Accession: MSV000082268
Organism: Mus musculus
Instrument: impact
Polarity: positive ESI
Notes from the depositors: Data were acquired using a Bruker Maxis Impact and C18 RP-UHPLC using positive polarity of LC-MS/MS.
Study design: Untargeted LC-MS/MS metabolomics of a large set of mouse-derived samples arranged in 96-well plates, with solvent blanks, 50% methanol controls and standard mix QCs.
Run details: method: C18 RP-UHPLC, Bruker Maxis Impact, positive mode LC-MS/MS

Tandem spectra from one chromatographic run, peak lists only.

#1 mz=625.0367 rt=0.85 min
622.0290 / 999
623.0322 / 197
540.0062 / 118
477.9898 / 49
558.0168 / 41

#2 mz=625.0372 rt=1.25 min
622.0292 / 999
623.0322 / 198
540.0064 / 119
477.9886 / 50
558.0167 / 42

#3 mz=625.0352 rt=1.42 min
622.0287 / 999
623.0317 / 198
540.0060 / 117
477.9896 / 45
558.0170 / 41

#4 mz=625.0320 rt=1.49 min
622.0291 / 999
623.0314 / 205
540.0065 / 131
477.9896 / 50
558.0171 / 49

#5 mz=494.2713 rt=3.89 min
494.2710 / 999
491.2640 / 141
492.2908 / 96
491.7643 / 84
469.2505 / 45

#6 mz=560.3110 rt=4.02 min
560.3095 / 999
557.2979 / 102
89.0604 / 67
557.8016 / 65

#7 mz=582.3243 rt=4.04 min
582.3224 / 999
177.1126 / 48
133.0841 / 47
579.3130 / 47
579.8156 / 44
558.0142 / 40
89.0604 / 36
166.0927 / 35
144.0777 / 34

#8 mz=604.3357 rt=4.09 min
604.3335 / 999
601.8339 / 61
133.0858 / 44
601.3279 / 42
188.1032 / 41

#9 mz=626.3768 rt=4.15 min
623.0314 / 999
624.0333 / 245
541.0092 / 118
478.9931 / 36
622.0270 / 33
559.0181 / 31

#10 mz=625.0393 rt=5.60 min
622.0293 / 999
623.0320 / 199
540.0063 / 121
477.9890 / 47
558.0162 / 42

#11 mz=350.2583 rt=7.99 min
331.2161 / 999
313.2049 / 556
131.0014 / 343
149.0116 / 325
332.2168 / 180
295.1947 / 174
112.0271 / 173
167.0225 / 148
223.0474 / 133
314.2085 / 82
231.1420 / 74
333.2221 / 63
95.0855 / 57
296.1995 / 47
112.9902 / 41
109.1028 / 36
85.1016 / 35
